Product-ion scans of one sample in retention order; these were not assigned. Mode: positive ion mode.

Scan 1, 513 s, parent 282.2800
strong (>30%): 264.2525 252.2996 265.3076
medium (5-30%): 211.2198 247.3040 95.0651 236.2585 246.2735
weak (<5%): 223.2293 151.1396

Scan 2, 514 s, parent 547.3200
strong (>30%): 529.5032 530.4192
medium (5-30%): 528.7451 417.3457 487.3628 512.4916 459.4066 503.2269 501.4663 485.5724 511.5031 489.2844 538.9168 123.1319 473.3317 415.1468
weak (<5%): 447.3656 321.2292 403.2414 453.3719 471.3524 359.2881 537.8836 483.6804 407.2866 470.3483 399.4177 472.2711

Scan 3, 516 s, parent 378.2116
strong (>30%): 360.3288 361.1820 99.1312 113.1229 248.0865 141.0817 123.1625 115.1225
medium (5-30%): 101.0921 157.0688 343.2126 110.9671 159.1370 85.1216 155.1834 318.2748 142.1305 231.2375 151.0930 137.1732 333.3497 109.1478 275.3417 191.1348 320.1857 253.3030 177.0901 107.0963

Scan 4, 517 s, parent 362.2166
strong (>30%): 345.2149
medium (5-30%): 113.1286 99.0261 157.1303 101.0548 115.1086 327.3080 97.0609 111.0936 109.0826 232.2112 215.1548 123.1465 169.1821 302.2497 136.1785 269.2907 141.1366 304.2214
weak (<5%): 181.0774 93.1182 125.1063 137.1013 280.8392 295.1464 91.0757 320.3416 285.3002

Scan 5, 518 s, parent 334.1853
strong (>30%): 317.2038 316.2068 171.0622 97.0240 101.0796 113.0939 299.1572
medium (5-30%): 109.0786 99.1131 157.1474 123.1629 115.0632 149.1752 111.0648 141.0668 277.2189 131.0868 274.2750 306.2354 217.2081 204.2477 153.0325 241.3025 243.1783 292.2833 276.1939 260.1888 298.2727

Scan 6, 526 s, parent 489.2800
strong (>30%): 471.4225 472.3716 480.8768
medium (5-30%): 401.2989 470.7031 443.3573 453.4695 429.3201 359.2972 431.4311 454.3762 445.0526 415.3990 375.2912 433.3581
weak (<5%): 317.2754 329.2141 371.4298 377.2809 427.4229 327.3282 321.2661 285.2581 319.2248 445.7644 209.0407 442.4674 237.2502

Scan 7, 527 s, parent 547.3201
strong (>30%): 529.4076 530.3819
medium (5-30%): 487.3224 489.3586 417.3657 528.5806 459.2478 511.4273 485.5588 503.0589 512.4128 473.3185 501.4671 447.4091 488.3262 303.2120 311.2694 359.2498
weak (<5%): 433.2689 445.4534 211.0755 427.2611 297.2376 269.3006 431.0307 419.2807 343.2048 271.0596

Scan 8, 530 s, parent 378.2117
strong (>30%): 360.3165 361.2268 99.0595 157.1219 97.0784 113.0577 248.2011 141.0735 123.0329 101.1030
medium (5-30%): 111.1187 343.2333 231.2302 320.2138 138.9991 153.1318 318.1824 95.1153 290.3379 159.1185 342.2834 197.1646 190.1093 333.2580 319.2997 195.1347 271.2860 137.0239

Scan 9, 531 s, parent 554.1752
strong (>30%): 371.1274 537.3963
medium (5-30%): 536.6328 519.3860 535.3939 496.4400 293.2121 424.4019 494.5323 532.1292 498.2831 427.1857 351.2515
weak (<5%): 448.3379 397.2717 518.2337 511.0602 423.1694 517.3250 366.4499 296.9980 479.3599 466.5165 235.0507 453.3737 493.9098 309.1976

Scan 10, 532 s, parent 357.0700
strong (>30%): 357.0677 287.0068 286.0100
medium (5-30%): 285.0097 268.9964 267.9994 266.9991
weak (<5%): 341.0380 270.9749

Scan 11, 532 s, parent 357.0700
strong (>30%): 269.0212 286.9931
medium (5-30%): 268.0085 267.0978 271.0686 286.0609 339.3951 341.1468 285.0734 283.2332
weak (<5%): 340.3713 297.1864 169.1294

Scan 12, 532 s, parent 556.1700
strong (>30%): 539.3767 538.4185 373.2252 521.1056 371.1865 547.1230
medium (5-30%): 497.3936 537.3441 223.1126 372.1392 510.5762 498.4749 503.4176 367.3332 207.1673 269.1482 365.8411 311.2203 496.3230 425.2005 341.1214 381.3764 309.2466 442.2884 177.1399 322.3624 325.1255 512.3502

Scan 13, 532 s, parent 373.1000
strong (>30%): 287.0069 357.0679 268.9965
medium (5-30%): 285.0099 286.0100 266.9984 283.2642 283.0481 267.9994 301.0595
weak (<5%): 341.0366 149.0445

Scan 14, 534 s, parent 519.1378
strong (>30%): 503.0569 281.0282
medium (5-30%): 299.0061 501.4279

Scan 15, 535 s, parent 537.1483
strong (>30%): 520.1315 519.3597 504.1547 477.2718
medium (5-30%): 518.3886 479.3141 407.2946 282.1012 505.3820 449.1809 281.1121 293.1814 501.4319 476.2600 337.1898 237.0019 363.1731 463.1677 475.4070 377.2404 309.2027 295.3129 349.1335 461.4355 493.4046 502.5158 425.2634 319.2083

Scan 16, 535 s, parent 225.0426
strong (>30%): 209.1400 207.1360
medium (5-30%): 179.2140 211.0464 137.1226 197.1376
weak (<5%): 189.2100 167.1180 165.1515 210.1043 151.0736 123.0695

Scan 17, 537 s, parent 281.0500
strong (>30%): 263.2101
medium (5-30%): 245.2607 221.2462 235.2260 193.1416 223.2505 237.1906 207.1483 217.1665
weak (<5%): 262.2558 209.1380 239.2485 264.2542 181.1917 165.1968 150.1793 175.0746 253.2210 153.1737 151.1991 111.0049

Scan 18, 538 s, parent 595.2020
strong (>30%): 577.4387 465.2704 576.5054 537.5296 535.4547
medium (5-30%): 534.5744 578.4807 481.2964 351.2743 579.2159 395.2513 536.7881 519.4460 507.3573 521.5087 373.2359 463.2926 295.2203 365.3534 549.5480 349.2961 279.1618 457.4124 437.3385 307.3031 293.2240 479.3679 409.2699

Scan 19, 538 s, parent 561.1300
strong (>30%): 560.1315 561.1299
medium (5-30%): 561.2370
weak (<5%): 561.4346 560.3077 560.3911 560.2709 560.4285

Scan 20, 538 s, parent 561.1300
strong (>30%): 543.3831 501.3314 542.4352
medium (5-30%): 525.4024 473.3583 544.3653 503.4516 431.2478 357.2319 499.5465 516.9070 419.3098 341.3752 123.1104 487.4325 443.4571 305.1575 500.4500 389.2677 447.2921 529.4199 484.3362 361.4098 461.3893 502.4757 387.2776 245.1222 309.2775

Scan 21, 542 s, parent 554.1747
strong (>30%): 537.4650 536.3690
medium (5-30%): 493.3705 535.3578 496.2874 519.3187 494.2612 309.2310 518.2456 424.3221 478.4650 423.3640 281.0692 371.2076 337.2104 465.3025 421.2265 223.1582 495.0611 267.1534 123.0841 323.2075 327.3105 501.3537 381.2296 307.2447 507.3759 437.2332

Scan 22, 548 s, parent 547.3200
strong (>30%): 529.4689 530.4518
medium (5-30%): 417.1696 487.5236 528.5100 459.2966 489.3469 511.3679 503.3237 512.3480 486.9000 311.2644 538.6521 447.2194 501.5116 433.3063 473.4290 361.2705 341.3248
weak (<5%): 443.2204 319.2501 359.3382 471.3003 271.3061 491.3285 373.3611 345.2560 488.5089

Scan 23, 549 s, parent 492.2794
strong (>30%): 474.3814 475.3299 473.3668 362.2372
medium (5-30%): 157.0267 457.4080 432.2769 123.0699 403.4301 415.2950 447.4213 113.1535 287.2757 111.1145 181.1477 115.1249 456.5060 434.3280 431.4613 404.3570 483.9411 307.2957 248.2007 433.4197 425.3933 125.1610 429.4664 179.1680

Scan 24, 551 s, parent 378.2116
strong (>30%): 360.3068 361.2173 99.0349 123.1222 359.4147 157.1095 97.1113 113.1435
medium (5-30%): 248.2701 141.0872 111.0278 137.1396 318.2302 151.0195 231.2139 109.1415 290.3282 320.1929 139.0988 369.4437 343.1772 196.1919 319.3040 122.0913 342.2524 336.2875 83.0615 191.0602

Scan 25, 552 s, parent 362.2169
strong (>30%): 345.1883 344.1990
medium (5-30%): 99.0513 157.0800 97.0568 115.1305 113.1023 123.0563 327.1546 271.0514 95.1073 111.1423 101.1208 181.2052 241.2714
weak (<5%): 285.2077 232.1664 302.1764 304.0995 215.1801 132.1318 141.1235 109.1342 299.1806 127.1019 219.1395

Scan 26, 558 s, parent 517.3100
strong (>30%): 499.3859 500.3600 457.2233 387.2361
medium (5-30%): 459.2509 473.1680 498.7632 429.3028 481.3180 255.1685 471.5184 482.3649 385.2010 443.3942 375.2138 329.2979 475.2688 441.3000 311.1889 327.2192 300.2253 417.2173 397.2338 239.2640 369.2278 399.1928 181.0752 461.0958

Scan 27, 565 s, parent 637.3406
strong (>30%): 353.1880 581.2817 637.3419
medium (5-30%): 525.2199 165.0313 297.1254 241.0627

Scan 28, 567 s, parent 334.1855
strong (>30%): 317.2025 316.2934 97.0753 169.0060 149.1447
medium (5-30%): 157.1927 167.0802 141.1537 123.1044 298.6823 274.2921 111.0939 204.1917 306.3640 243.2636 125.0440 178.2012 241.2567 181.0802 185.0379 290.1306 187.1135 162.1934 129.1684 236.1403 257.2061 131.0882 145.1136

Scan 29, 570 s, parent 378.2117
strong (>30%): 360.3356 361.2743 99.0452 115.1446 248.1402 113.1401 123.0502 157.0590 141.1310
medium (5-30%): 359.4394 343.3382 317.9756 131.1406 315.1786 121.0512 231.2673 290.2634 316.2348 109.1325 139.1025 203.0630 142.1419 153.1368 169.0584 311.3858 249.2811 227.1343 159.1555

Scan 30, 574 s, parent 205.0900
strong (>30%): 149.0636 187.1982 177.1837
medium (5-30%): 163.1867 147.1324 121.1260 144.9730 164.1079 135.0895 188.0365
weak (<5%): 82.9462 131.1688 119.0685

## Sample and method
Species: Homo sapiens
Instrument: LTQ Orbitrap Velos
Study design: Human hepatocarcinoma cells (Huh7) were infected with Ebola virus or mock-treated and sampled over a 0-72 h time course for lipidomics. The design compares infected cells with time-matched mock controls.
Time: 0 h
Treatment: mock infection (no virus)
Method: lipidomics LC-MS/MS positive mode, LTQ Orbitrap Velos
Material: hepatocarcinoma cell line cells
Extract: chloroform/methanol lipid phase (MPLEx)
Data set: Hepatocarcinoma cell line Lipidome response to Ebola (GNPS)
Tags: omics, lipidomics, Ebola
